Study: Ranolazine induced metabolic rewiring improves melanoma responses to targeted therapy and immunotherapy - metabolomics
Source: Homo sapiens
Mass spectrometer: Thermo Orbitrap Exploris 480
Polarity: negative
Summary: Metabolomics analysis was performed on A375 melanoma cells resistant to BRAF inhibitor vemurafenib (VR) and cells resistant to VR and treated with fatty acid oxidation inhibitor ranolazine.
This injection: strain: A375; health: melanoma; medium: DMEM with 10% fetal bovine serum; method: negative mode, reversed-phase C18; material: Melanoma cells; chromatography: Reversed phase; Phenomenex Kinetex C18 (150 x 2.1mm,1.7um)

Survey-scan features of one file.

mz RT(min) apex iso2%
298.156 2.71 1.7e5 -
309.174 2.71 1.4e5 -
327.180 2.71 1.1e5 -
848.665 2.71 7.9e4 -
633.528 2.71 3.7e5 -
821.647 2.71 1.3e5 -
279.127 2.71 1.1e5 -
277.184 2.71 8.0e4 -
327.164 2.71 6.0e4 -
106.041 2.72 3.3e5 -
890.565 2.72 1.5e5 -
200.986 2.72 1.4e5 -
152.002 2.72 1.3e5 -
393.296 2.72 1.3e5 -
647.466 2.72 1.2e5 -
757.503 2.72 9.3e4 -
134.865 2.72 9.0e4 -
221.891 2.72 7.3e4 -
180.034 2.72 6.2e5 -
773.534 2.72 5.7e5 -
886.507 2.72 4.7e5 -
673.482 2.72 4.3e5 -
795.518 2.72 4.1e5 -
821.536 2.72 3.3e5 -
645.450 2.72 2.9e5 -
874.553 2.72 2.1e5 -
671.466 2.72 2.0e5 -
98.505 2.72 2.0e5 -
98.729 2.72 1.8e5 -
256.997 2.72 1.7e5 -
967.553 2.72 1.6e5 -
679.547 2.72 1.4e5 -
221.386 2.72 1.3e5 -
653.459 2.72 1.2e5 -
259.013 2.72 1.0e5 -
100.934 2.72 9.3e4 -
265.148 2.73 6.6e5 -
88.004 2.73 3.4e5 -
196.028 2.73 1.7e5 -
596.348 2.73 1.3e5 -
651.461 2.73 9.7e4 -
671.565 2.73 8.8e4 -
786.508 2.73 7.9e4 -
813.548 2.73 7.8e4 -
327.233 2.73 6.8e4 -
166.994 2.73 1.5e5 -
203.087 2.73 8.7e4 -
78.986 2.73 7.3e4 -
157.051 2.74 3.6e5 -
659.544 2.74 2.1e5 -
84.009 2.74 8.0e4 -
116.926 2.74 2.4e5 -
704.569 2.74 2.2e5 -
101.397 2.74 1.4e5 -
584.516 2.74 1.3e5 -
683.417 2.74 1.2e5 -
97.327 2.74 9.3e4 -
161.046 2.74 8.4e4 -
513.365 2.74 5.8e4 -
405.304 2.74 5.6e4 -
213.186 2.74 5.5e4 -
112.986 2.74 6.6e5 -
101.286 2.74 3.3e5 -
138.971 2.74 1.9e5 -
535.403 2.74 1.3e5 -
538.387 2.74 5.9e4 -
68.996 2.75 1.5e5 -
115.004 2.75 7.1e4 -
583.513 2.75 3.3e5 -
101.397 2.75 1.2e5 -
451.292 2.75 8.0e4 -
619.434 2.75 7.8e4 -
254.221 2.76 3.8e5 -
80.055 2.76 1.4e5 -
77.053 2.76 1.2e5 -
820.415 2.76 1.1e5 -
97.328 2.76 1.0e5 -
185.155 2.76 7.4e4 -
269.249 2.76 6.1e4 -
799.550 2.76 5.5e4 -
581.370 2.76 5.2e4 -
134.866 2.77 6.3e4 -
145.051 2.77 5.7e4 -
762.537 2.77 5.3e4 -
79.943 2.77 3.9e5 -
297.244 2.77 2.7e5 -
819.412 2.77 1.9e5 -
468.281 2.77 1.3e5 -
343.267 2.77 9.9e4 -
507.191 2.77 8.5e4 -
793.397 2.77 8.0e4 -
369.301 2.77 7.6e4 -
557.479 2.77 6.3e4 -
243.088 2.77 5.3e4 -
583.495 2.78 1.6e5 -
156.945 2.78 1.3e5 -
117.019 2.78 1.2e5 -
217.854 2.78 1.0e5 -
187.098 2.78 9.9e4 -
399.252 2.78 8.5e4 -
875.557 2.78 5.3e4 -
97.323 2.78 8.6e4 -
375.267 2.78 7.0e4 -
585.529 2.78 6.8e4 -
152.986 2.78 5.2e4 -
97.328 2.78 8.5e4 -
142.020 2.78 6.8e4 -
872.538 2.78 5.6e4 -
95.728 2.79 4.6e5 -
525.201 2.79 7.2e4 -
487.268 2.79 6.9e4 -
221.082 2.79 5.5e4 -
92.838 2.80 3.1e5 -
75.009 2.80 1.2e5 -
538.377 2.80 8.8e4 -
98.025 2.80 6.8e4 -
961.475 2.80 5.1e4 -
389.325 2.80 3.7e5 -
88.004 2.80 3.0e5 -
135.895 2.80 2.9e5 -
173.046 2.80 2.6e5 -
72.993 2.80 2.4e5 -
790.552 2.80 1.8e5 -
114.020 2.80 1.3e5 -
277.051 2.80 1.0e5 -
451.292 2.80 9.8e4 -
137.892 2.80 8.9e4 -
100.004 2.80 8.7e4 -
424.274 2.80 7.7e4 -
446.170 2.80 7.6e4 -
85.029 2.80 7.3e4 -
149.995 2.80 6.7e4 -
126.905 2.80 6.4e4 -
515.282 2.80 5.7e4 -
243.160 2.80 5.4e4 -
587.339 2.81 5.2e5 43
873.550 2.81 5.1e5 -
216.854 2.81 4.7e5 -
609.528 2.81 4.3e5 -
677.550 2.81 4.0e5 -
82.834 2.81 3.3e5 -
441.263 2.81 3.2e5 44
457.226 2.81 3.0e5 -
809.518 2.81 2.9e5 -
95.840 2.81 2.8e5 -
92.949 2.81 2.5e5 -
787.532 2.81 2.5e5 -
845.428 2.81 2.3e5 -
485.271 2.81 2.2e5 -
199.007 2.81 2.2e5 -
520.394 2.81 2.2e5 -
161.914 2.81 2.1e5 -
194.906 2.81 1.4e5 -
411.348 2.81 1.4e5 -
699.497 2.81 1.3e5 -
571.326 2.81 1.3e5 -
469.283 2.81 1.1e5 -
82.945 2.81 1.1e5 -
187.061 2.81 1.1e5 -
471.263 2.81 1.1e5 -
97.328 2.81 1.0e5 -
313.239 2.81 9.7e4 -
143.071 2.81 9.6e4 -
654.462 2.81 8.9e4 -
935.460 2.81 8.5e4 -
669.299 2.81 8.0e4 -
231.087 2.81 7.6e4 -
468.136 2.81 7.3e4 -
585.361 2.81 7.2e4 -
179.056 2.81 7.0e4 -
814.560 2.81 7.0e4 -
201.077 2.81 7.0e4 -
160.911 2.81 6.7e4 -
143.035 2.81 5.9e4 -
87.617 2.81 5.7e4 -
273.098 2.81 5.5e4 -
281.249 2.81 5.2e4 -
119.947 2.81 5.1e4 -
408.269 2.81 5.1e4 -
395.293 2.81 5.1e4 -
403.325 2.81 1.9e5 -
122.976 2.81 1.2e5 -
351.203 2.81 1.0e5 -
97.323 2.81 9.6e4 -
378.294 2.81 7.3e4 -
680.550 2.81 7.1e4 -
182.989 2.81 7.1e4 -
655.456 2.81 6.7e4 -
214.859 2.81 5.8e4 -
539.326 2.81 5.5e4 -
571.513 2.82 3.5e5 -
293.179 2.82 1.7e5 -
419.152 2.82 1.2e5 -
143.991 2.82 1.2e5 -
613.559 2.82 9.7e4 -
367.272 2.82 9.3e4 -
395.283 2.82 6.6e4 -
415.307 2.83 2.4e5 -
99.009 2.83 6.7e4 -
173.082 2.83 5.9e4 -
275.054 2.83 2.6e5 -
391.262 2.83 2.4e5 -
239.060 2.83 7.0e4 -
341.197 2.83 1.4e5 -
355.264 2.83 1.1e5 -
401.291 2.83 9.1e4 -
229.108 2.83 6.5e4 -
570.331 2.83 5.3e4 -
97.323 2.84 4.1e5 -
82.834 2.84 2.4e5 -
259.119 2.84 9.0e4 -
597.368 2.84 6.5e4 -
633.510 2.84 1.4e5 -
93.819 2.84 1.2e5 -
365.164 2.84 1.2e5 -
688.492 2.85 5.0e5 -
790.537 2.85 4.5e5 -
609.510 2.85 4.3e5 -
329.249 2.85 4.2e5 -
593.373 2.85 3.8e5 -
766.533 2.85 3.1e5 -
299.099 2.85 1.9e5 -
91.312 2.85 1.8e5 -
702.597 2.85 1.7e5 -
778.539 2.85 1.3e5 -
612.386 2.85 1.3e5 -
812.545 2.85 1.3e5 -
742.536 2.85 1.3e5 -
83.170 2.85 1.2e5 -
91.811 2.85 9.4e4 -
557.479 2.85 6.6e5 -
788.523 2.85 5.1e5 -
407.266 2.85 4.6e5 -
627.521 2.85 3.5e5 -
614.545 2.85 2.7e5 -
669.604 2.85 1.8e5 -
753.527 2.85 1.5e5 -
734.511 2.85 1.3e5 -
901.572 2.85 1.0e5 -
172.958 2.85 6.4e4 -
73.283 2.86 6.2e5 -
803.662 2.86 4.6e5 -
739.512 2.86 4.1e5 -
785.670 2.86 3.3e5 -
392.265 2.86 2.4e5 -
487.400 2.86 2.3e5 -
93.819 2.86 2.0e5 -
73.395 2.86 1.9e5 -
618.485 2.86 1.7e5 -
656.537 2.86 1.4e5 -
701.540 2.86 1.4e5 -
719.510 2.86 1.3e5 -
811.530 2.86 1.0e5 -
203.087 2.86 8.3e4 -
701.503 2.86 2.4e5 -
687.579 2.86 1.6e5 -
533.334 2.86 1.3e5 -
660.568 2.87 3.5e5 -
762.508 2.87 6.5e5 -
791.542 2.87 3.0e5 -
736.493 2.87 2.9e5 -
789.527 2.87 2.5e5 -
583.495 2.87 2.3e5 -
284.268 2.87 2.3e5 -
97.574 2.87 1.7e5 -
168.034 2.87 1.5e5 -
161.046 2.87 9.9e4 -
667.533 2.87 8.7e4 -
194.049 2.88 6.9e5 -
305.249 2.88 6.0e5 -
763.511 2.88 5.1e5 -
449.258 2.88 3.9e5 -
701.594 2.88 3.7e5 -
752.523 2.88 3.7e5 -
617.482 2.88 3.7e5 -
845.618 2.88 3.6e5 -
340.203 2.88 3.0e5 -
611.384 2.88 2.9e5 -
91.312 2.88 2.8e5 -
339.327 2.88 2.7e5 -
611.329 2.88 2.5e5 -
712.492 2.88 2.5e5 -
82.946 2.88 2.4e5 -
689.496 2.88 2.3e5 -
641.573 2.88 2.1e5 -
157.051 2.88 1.9e5 -
695.619 2.88 1.9e5 -
760.531 2.88 1.8e5 -
635.526 2.88 1.6e5 -
135.945 2.88 1.6e5 -
551.362 2.88 1.6e5 -
271.228 2.88 1.5e5 -
471.333 2.88 1.5e5 -
313.164 2.88 1.5e5 -
715.610 2.88 1.3e5 -
327.180 2.88 1.3e5 -
389.341 2.88 1.3e5 -
187.098 2.88 1.2e5 -
256.997 2.88 1.1e5 -
80.917 2.88 1.1e5 -
231.087 2.88 9.3e4 -
185.082 2.88 9.2e4 -
243.124 2.88 8.8e4 -
838.560 2.88 8.8e4 -
79.390 2.88 7.2e4 -
203.082 2.88 4.7e5 -
597.368 2.88 1.2e5 -
287.114 2.88 9.9e4 -
152.002 2.89 1.2e5 -
774.530 2.89 2.2e5 -
285.083 2.89 1.2e5 -
459.333 2.89 9.1e4 -
341.270 2.89 8.4e4 -
239.060 2.89 6.0e4 -
137.987 2.90 1.3e5 -
143.071 2.90 1.3e5 -
129.019 2.90 1.0e5 -
133.992 2.90 8.3e4 -
98.025 2.90 6.1e4 -
389.325 2.91 3.2e5 -
327.254 2.91 1.9e5 -
469.283 2.91 1.1e5 -
451.292 2.91 8.6e4 -
398.258 2.91 8.6e4 -
215.051 2.91 8.1e4 -
127.040 2.91 6.1e4 -
280.236 2.91 5.4e4 -
288.073 2.91 1.6e5 -
428.204 2.91 1.1e5 -
217.854 2.91 1.0e5 -
657.531 2.91 8.3e4 -
361.260 2.91 7.9e4 -
269.212 2.91 7.2e4 -
367.269 2.91 6.5e4 -
865.565 2.91 6.2e4 -
80.974 2.91 5.8e4 -
127.001 2.92 3.7e5 -
900.569 2.92 3.3e5 -
121.030 2.92 2.0e5 -
154.966 2.92 1.7e5 -
196.028 2.92 1.6e5 -
99.926 2.92 1.5e5 -
884.538 2.92 1.2e5 -
403.325 2.92 1.1e5 -
579.357 2.92 9.6e4 -
809.518 2.92 9.0e4 -
140.986 2.92 7.7e4 -
886.524 2.92 7.2e4 -
179.056 2.92 6.9e4 -
612.385 2.92 6.2e4 -
389.248 2.92 5.8e4 -
814.559 2.92 5.6e4 -
214.859 2.92 5.6e4 -
166.994 2.92 1.5e5 -
135.971 2.92 1.2e5 -
172.958 2.92 1.2e5 -
126.965 2.92 1.1e5 -
943.552 2.92 1.0e5 -
137.941 2.92 8.0e4 -
160.937 2.92 7.5e4 -
425.186 2.92 7.2e4 -
257.103 2.92 7.1e4 -
786.508 2.92 5.9e4 -
136.893 2.92 5.6e4 -
519.391 2.92 6.0e5 -
441.263 2.92 3.7e5 -
597.510 2.92 3.6e5 -
465.307 2.92 2.0e5 -
569.329 2.92 2.0e5 -
381.338 2.92 1.6e5 -
215.093 2.92 1.4e5 -
680.550 2.92 1.4e5 -
597.528 2.92 1.3e5 -
513.355 2.92 1.1e5 -
655.456 2.92 1.0e5 -
194.906 2.92 8.6e4 -
366.346 2.92 8.1e4 -
779.571 2.92 7.8e4 -
149.995 2.92 7.0e4 -
313.238 2.92 5.8e4 -
832.513 2.92 5.7e4 -
221.082 2.92 5.6e4 -
899.566 2.93 6.2e5 -
445.239 2.93 3.6e5 -
457.226 2.93 2.8e5 -
430.215 2.93 2.0e5 -
821.647 2.93 1.5e5 -
797.534 2.93 1.1e5 -
823.646 2.93 1.1e5 -
266.151 2.93 9.6e4 -
173.082 2.93 8.6e4 -
758.498 2.93 8.0e4 -
200.986 2.93 7.7e4 -
309.174 2.93 7.5e4 -
118.970 2.93 5.3e4 -
391.315 2.93 7.0e5 -
389.325 2.93 4.0e5 -
535.413 2.93 1.6e5 -
669.298 2.93 1.2e5 -
515.282 2.93 1.0e5 -
